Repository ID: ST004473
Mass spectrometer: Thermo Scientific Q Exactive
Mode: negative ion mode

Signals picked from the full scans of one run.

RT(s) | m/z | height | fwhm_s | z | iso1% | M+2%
65 | 151.061 | 2.0e5 | 7 | - | - | -
66 | 94.951 | 6.3e4 | 5 | - | - | -
66 | 112.015 | 4.7e4 | 5 | - | - | -
71 | 136.016 | 5.8e4 | 9 | - | - | -
72 | 112.090 | 4.6e4 | 10 | - | - | -
72 | 116.112 | 4.2e4 | 10 | - | - | -
73 | 114.936 | 6.1e4 | 8 | - | - | -
73 | 91.030 | 4.0e4 | 6 | - | - | -
75 | 130.135 | 8.0e4 | 14 | - | - | -
75 | 95.010 | 7.1e4 | 10 | - | - | -
76 | 94.951 | 5.9e4 | 7 | - | - | -
76 | 91.030 | 5.4e4 | 11 | - | - | -
76 | 120.987 | 5.0e4 | 9 | - | - | -
78 | 114.936 | 5.8e4 | 4 | - | - | -
78 | 151.061 | 1.8e5 | 32 | - | - | -
79 | 136.016 | 5.7e4 | 4 | - | - | -
80 | 130.041 | 5.7e4 | 4 | - | - | -
81 | 114.936 | 4.6e4 | 2 | - | - | -
85 | 114.936 | 5.1e4 | 9 | - | - | -
86 | 165.078 | 5.0e4 | 19 | - | - | -
87 | 91.030 | 3.7e4 | 12 | - | - | -
88 | 94.951 | 3.8e4 | 20 | - | - | -
91 | 136.017 | 5.6e4 | 43 | - | - | -
93 | 116.035 | 7.2e4 | 38 | - | - | -
94 | 130.040 | 5.1e4 | 9 | - | - | -
96 | 120.987 | 5.7e4 | 14 | - | - | -
96 | 91.030 | 5.2e4 | 6 | - | - | -
96 | 145.051 | 4.8e4 | 4 | - | - | -
104 | 145.051 | 5.1e4 | 10 | - | - | -
105 | 121.072 | 5.7e4 | 31 | - | - | -
107 | 118.918 | 4.5e4 | 36 | - | - | -
107 | 145.051 | 4.3e4 | 5 | - | - | -
112 | 91.030 | 4.4e4 | 22 | - | - | -
114 | 433.141 | 8.0e4 | 8 | 1 | 23 | -
114 | 120.987 | 4.6e4 | 32 | - | - | -
114 | 94.951 | 3.9e4 | 15 | - | - | -
115 | 217.977 | 7.8e4 | 8 | - | - | -
115 | 119.976 | 4.3e4 | 65 | - | - | -
115 | 121.073 | 4.1e4 | 6 | - | - | -
116 | 473.283 | 2.0e5 | 8 | 1 | 32 | -
116 | 239.997 | 4.5e4 | 12 | - | - | -
116 | 145.051 | 4.4e4 | 7 | - | - | -
116 | 218.979 | 1.5e5 | 10 | - | - | -
116 | 200.986 | 5.5e4 | 10 | - | - | -
116 | 98.956 | 5.4e4 | 10 | - | - | -
117 | 339.200 | 4.1e5 | 12 | 1 | 18 | 4
118 | 187.007 | 1.5e5 | 9 | - | - | -
119 | 250.145 | 1.3e5 | 14 | - | - | -
119 | 158.987 | 4.7e4 | 9 | - | - | -
121 | 283.111 | 2.5e5 | 8 | 1 | 13 | -
122 | 230.997 | 5.9e4 | 10 | - | - | -
122 | 229.959 | 4.8e4 | 8 | - | - | -
123 | 230.013 | 5.3e4 | 8 | - | - | -
123 | 188.002 | 3.7e4 | 8 | - | - | -
125 | 243.992 | 9.9e4 | 15 | - | - | -
126 | 239.013 | 6.1e4 | 7 | - | - | -
126 | 217.018 | 5.2e4 | 7 | - | - | -
127 | 389.270 | 7.0e4 | 8 | 1 | 28 | -
127 | 120.987 | 4.2e4 | 8 | - | - | -
129 | 121.072 | 4.3e4 | 28 | - | - | -
130 | 126.953 | 1.6e5 | 9 | - | - | -
131 | 248.080 | 1.2e5 | 6 | 2 | 29 | -
131 | 497.168 | 3.7e4 | 5 | - | - | -
132 | 91.030 | 4.0e4 | 22 | - | - | -
133 | 82.954 | 1.1e5 | 9 | - | - | -
133 | 203.002 | 4.4e4 | 19 | - | - | -
134 | 367.358 | 6.4e4 | 11 | - | - | -
134 | 160.914 | 5.3e4 | 5 | - | - | -
134 | 84.951 | 3.9e4 | 12 | - | - | -
136 | 339.327 | 5.7e4 | 8 | - | - | -
137 | 311.296 | 3.5e5 | 6 | 1 | 22 | -
138 | 329.249 | 6.3e4 | 7 | - | - | -
139 | 297.280 | 7.2e4 | 5 | - | - | -
139 | 343.285 | 2.3e5 | 5 | 1 | 17 | -
139 | 150.056 | 1.3e5 | 17 | - | - | -
139 | 567.536 | 6.4e4 | 4 | - | - | -
139 | 309.280 | 5.8e4 | 6 | - | - | -
139 | 307.264 | 5.1e4 | 5 | - | - | -
139 | 329.270 | 4.4e4 | 5 | - | - | -
139 | 451.151 | 3.7e4 | 6 | - | - | -
140 | 339.927 | 1.4e5 | 13 | - | - | -
140 | 168.067 | 1.1e5 | 10 | - | - | -
140 | 305.249 | 9.3e4 | 6 | - | - | -
140 | 277.217 | 8.8e4 | 4 | - | - | -
140 | 287.612 | 8.6e4 | 6 | - | - | -
140 | 269.140 | 8.2e4 | 5 | - | - | -
140 | 200.986 | 7.8e4 | 19 | - | - | -
140 | 379.252 | 6.1e4 | 5 | - | - | -
140 | 343.899 | 4.4e4 | 29 | - | - | -
140 | 417.905 | 4.4e4 | 11 | - | - | -
140 | 269.249 | 3.8e5 | 6 | 1 | 18 | -
140 | 179.038 | 2.6e5 | 19 | - | - | -
140 | 539.504 | 9.2e4 | 4 | - | - | -
140 | 267.233 | 7.3e4 | 7 | - | - | -
140 | 357.938 | 6.4e4 | 13 | - | - | -
140 | 284.113 | 6.0e4 | 5 | - | - | -
140 | 806.581 | 5.5e4 | 7 | - | - | -
140 | 683.584 | 4.4e4 | 12 | - | - | -
140 | 312.908 | 4.2e4 | 10 | - | - | -
140 | 124.984 | 3.7e4 | 15 | - | - | -
